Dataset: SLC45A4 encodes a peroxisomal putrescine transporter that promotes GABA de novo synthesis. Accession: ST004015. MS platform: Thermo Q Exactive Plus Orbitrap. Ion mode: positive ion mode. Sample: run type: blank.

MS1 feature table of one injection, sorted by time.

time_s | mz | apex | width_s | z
243 | 257.959 | 2.5e4 | 3 | -
243 | 226.047 | 2.5e4 | 6 | -
243 | 300.023 | 2.4e4 | 8 | -
244 | 176.023 | 2.7e4 | 48 | -
244 | 264.180 | 2.4e4 | 11 | -
244 | 168.138 | 2.3e4 | 13 | -
244 | 307.247 | 2.3e4 | 14 | -
244 | 286.201 | 2.2e4 | 3 | -
244 | 226.072 | 2.1e4 | 7 | -
244 | 95.061 | 2.1e4 | 3 | -
244 | 249.169 | 2.9e4 | 34 | -
244 | 300.965 | 2.4e4 | 3 | -
245 | 180.995 | 2.9e4 | 7 | -
245 | 316.001 | 2.5e4 | 3 | -
245 | 180.102 | 2.3e4 | 11 | -
245 | 141.091 | 2.1e4 | 4 | -
245 | 197.008 | 4.1e4 | 110 | -
245 | 397.991 | 2.6e4 | 5 | -
245 | 202.144 | 2.6e4 | 6 | -
245 | 182.138 | 2.3e4 | 22 | -
245 | 95.086 | 2.3e4 | 4 | -
245 | 203.223 | 2.4e4 | 16 | -
246 | 227.183 | 2.8e4 | 12 | -
246 | 141.138 | 2.2e4 | 8 | -
246 | 200.164 | 2.7e4 | 6 | -
246 | 237.944 | 2.2e4 | 7 | -
246 | 422.289 | 2.2e4 | 6 | -
246 | 214.180 | 2.8e4 | 57 | -
246 | 307.062 | 2.5e4 | 27 | -
246 | 184.024 | 2.5e4 | 7 | -
246 | 227.211 | 2.4e4 | 10 | -
246 | 184.096 | 2.4e4 | 34 | -
247 | 294.206 | 2.4e4 | 4 | -
248 | 135.080 | 2.7e4 | 29 | -
248 | 249.206 | 2.7e4 | 127 | -
248 | 112.076 | 2.6e4 | 9 | -
248 | 141.066 | 2.6e4 | 4 | -
248 | 316.320 | 2.4e4 | 9 | -
248 | 207.027 | 2.1e4 | 3 | -
249 | 384.325 | 2.9e4 | 6 | -
249 | 238.180 | 2.6e4 | 13 | -
249 | 286.248 | 2.4e4 | 6 | -
249 | 269.080 | 2.1e4 | 6 | -
249 | 197.157 | 2.1e4 | 7 | -
249 | 337.983 | 2.8e4 | 6 | -
250 | 222.112 | 3.0e4 | 45 | -
250 | 172.112 | 3.0e4 | 106 | -
250 | 284.294 | 2.5e4 | 5 | -
250 | 226.047 | 2.3e4 | 18 | -
250 | 343.971 | 2.6e4 | 4 | -
250 | 168.138 | 2.4e4 | 6 | -
250 | 312.362 | 2.3e4 | 6 | -
250 | 142.086 | 2.8e4 | 32 | -
250 | 350.326 | 2.2e4 | 3 | -
251 | 282.191 | 2.4e4 | 10 | -
251 | 198.148 | 2.4e4 | 12 | -
251 | 210.133 | 2.1e4 | 3 | -
251 | 326.998 | 2.3e4 | 3 | -
251 | 196.952 | 2.1e4 | 12 | -
251 | 230.175 | 2.1e4 | 7 | -
251 | 114.066 | 2.1e4 | 6 | -
252 | 195.031 | 2.1e4 | 3 | -
252 | 222.148 | 2.4e4 | 4 | -
252 | 316.226 | 2.6e4 | 39 | -
253 | 286.201 | 2.5e4 | 12 | -
253 | 218.138 | 2.1e4 | 10 | -
253 | 167.154 | 2.1e4 | 5 | -
253 | 208.075 | 4.0e4 | 175 | -
253 | 183.101 | 3.0e4 | 63 | -
253 | 201.975 | 2.6e4 | 18 | -
253 | 240.998 | 2.4e4 | 9 | -
253 | 161.096 | 2.3e4 | 3 | -
253 | 102.055 | 2.5e4 | 7 | -
253 | 317.959 | 2.3e4 | 3 | -
254 | 186.024 | 2.7e4 | 47 | -
254 | 300.965 | 3.0e4 | 13 | -
254 | 420.318 | 2.4e4 | 5 | -
255 | 180.995 | 2.9e4 | 17 | -
255 | 363.171 | 2.6e4 | 5 | -
255 | 257.099 | 2.4e4 | 9 | -
255 | 181.169 | 2.4e4 | 3 | -
255 | 316.320 | 2.3e4 | 4 | -
255 | 153.091 | 2.4e4 | 3 | -
255 | 140.107 | 2.9e4 | 53 | -
255 | 88.051 | 2.6e4 | 5 | -
255 | 240.975 | 2.3e4 | 4 | -
255 | 185.117 | 2.3e4 | 24 | -
255 | 422.289 | 2.3e4 | 9 | -
255 | 248.169 | 2.1e4 | 4 | -
256 | 157.170 | 3.6e4 | 238 | -
256 | 296.170 | 2.5e4 | 19 | -
256 | 278.955 | 2.2e4 | 5 | -
257 | 127.123 | 2.5e4 | 12 | -
257 | 210.149 | 2.4e4 | 6 | -
258 | 111.056 | 2.8e4 | 7 | -
258 | 308.206 | 2.2e4 | 4 | -
258 | 372.065 | 2.1e4 | 3 | -
258 | 325.019 | 4.3e4 | 172 | -
258 | 246.170 | 2.8e4 | 17 | -
258 | 141.091 | 2.6e4 | 2 | -
258 | 152.070 | 2.1e4 | 3 | -
259 | 142.006 | 2.6e4 | 9 | -
259 | 150.063 | 2.5e4 | 3 | -
259 | 480.978 | 2.4e4 | 5 | -
259 | 95.086 | 2.5e4 | 8 | -
259 | 180.102 | 2.5e4 | 8 | -
259 | 162.005 | 2.4e4 | 11 | -
259 | 144.032 | 2.4e4 | 3 | -
260 | 168.025 | 5.2e4 | 169 | -
260 | 280.175 | 3.2e4 | 10 | -
260 | 238.180 | 2.3e4 | 2 | -
260 | 144.175 | 2.2e4 | 11 | -
260 | 184.024 | 2.1e4 | 5 | -
260 | 134.081 | 2.5e4 | 15 | -
260 | 112.076 | 2.3e4 | 7 | -
260 | 159.007 | 2.3e4 | 3 | -
260 | 167.013 | 2.2e4 | 6 | -
260 | 154.123 | 2.1e4 | 2 | -
261 | 337.983 | 2.3e4 | 15 | -
261 | 324.042 | 2.2e4 | 13 | -
261 | 183.078 | 2.1e4 | 3 | -
261 | 137.025 | 2.5e4 | 9 | -
262 | 194.154 | 2.8e4 | 23 | -
262 | 180.159 | 2.6e4 | 23 | -
262 | 230.175 | 2.4e4 | 11 | -
262 | 374.062 | 2.1e4 | 4 | -
262 | 204.102 | 2.2e4 | 3 | -
262 | 294.206 | 2.1e4 | 6 | -
262 | 228.159 | 3.1e4 | 93 | -
262 | 249.169 | 2.5e4 | 25 | -
263 | 207.078 | 2.1e4 | 3 | -
263 | 129.018 | 2.6e4 | 42 | -
263 | 245.042 | 2.5e4 | 16 | -
263 | 312.362 | 2.4e4 | 5 | -
263 | 196.952 | 2.2e4 | 6 | -
264 | 200.164 | 2.8e4 | 30 | -
264 | 372.065 | 2.1e4 | 5 | -
264 | 247.154 | 2.8e4 | 31 | -
264 | 323.189 | 2.6e4 | 9 | -
264 | 88.051 | 2.4e4 | 8 | -
264 | 102.055 | 2.2e4 | 7 | -
265 | 134.081 | 2.3e4 | 4 | -
265 | 127.123 | 2.2e4 | 9 | -
265 | 202.144 | 2.6e4 | 17 | -
265 | 141.066 | 2.4e4 | 14 | -
265 | 397.991 | 2.3e4 | 4 | -
265 | 237.196 | 2.1e4 | 5 | -
265 | 282.191 | 2.2e4 | 4 | -
265 | 254.159 | 2.2e4 | 6 | -
265 | 218.138 | 2.1e4 | 3 | -
266 | 164.115 | 2.7e4 | 28 | -
266 | 167.118 | 2.3e4 | 17 | -
267 | 238.180 | 2.4e4 | 6 | -
267 | 114.066 | 2.3e4 | 5 | -
267 | 227.183 | 2.6e4 | 16 | -
267 | 464.373 | 2.2e4 | 5 | -
268 | 161.096 | 2.5e4 | 9 | -
268 | 264.976 | 2.4e4 | 19 | -
268 | 186.024 | 2.2e4 | 10 | -
268 | 91.055 | 2.8e4 | 31 | -
268 | 210.133 | 2.4e4 | 5 | -
268 | 97.065 | 2.2e4 | 3 | -
268 | 162.005 | 2.1e4 | 3 | -
269 | 355.905 | 3.3e4 | 102 | -
269 | 84.064 | 2.8e4 | 35 | -
269 | 137.025 | 2.4e4 | 2 | -
269 | 210.149 | 2.1e4 | 6 | -
269 | 150.063 | 2.4e4 | 12 | -
269 | 286.201 | 2.2e4 | 7 | -
270 | 109.101 | 2.4e4 | 22 | -
270 | 422.289 | 2.1e4 | 6 | -
270 | 107.071 | 2.8e4 | 22 | -
270 | 134.081 | 2.6e4 | 3 | -
270 | 284.294 | 2.5e4 | 14 | -
271 | 144.102 | 2.4e4 | 22 | -
271 | 326.998 | 2.4e4 | 9 | -
271 | 282.191 | 2.1e4 | 9 | -
272 | 162.969 | 2.7e4 | 35 | -
272 | 447.346 | 2.1e4 | 2 | -
272 | 115.118 | 3.0e4 | 35 | -
272 | 75.100 | 2.7e4 | 9 | -
272 | 195.044 | 2.6e4 | 23 | -
272 | 153.091 | 2.3e4 | 6 | -
272 | 95.086 | 2.2e4 | 10 | -
272 | 262.112 | 2.2e4 | 3 | -
273 | 202.013 | 3.5e4 | 162 | -
273 | 90.055 | 2.5e4 | 8 | -
273 | 198.148 | 2.5e4 | 19 | -
273 | 237.944 | 2.2e4 | 8 | -
273 | 227.164 | 2.3e4 | 4 | -
273 | 250.177 | 2.2e4 | 2 | -
273 | 112.076 | 2.2e4 | 11 | -
274 | 403.232 | 2.4e4 | 3 | -
274 | 180.995 | 2.9e4 | 15 | -
274 | 240.998 | 2.3e4 | 15 | -
274 | 167.118 | 2.3e4 | 6 | -
275 | 308.206 | 2.4e4 | 12 | -
275 | 184.024 | 2.3e4 | 4 | -
275 | 167.154 | 2.3e4 | 10 | -
275 | 324.237 | 2.2e4 | 5 | -
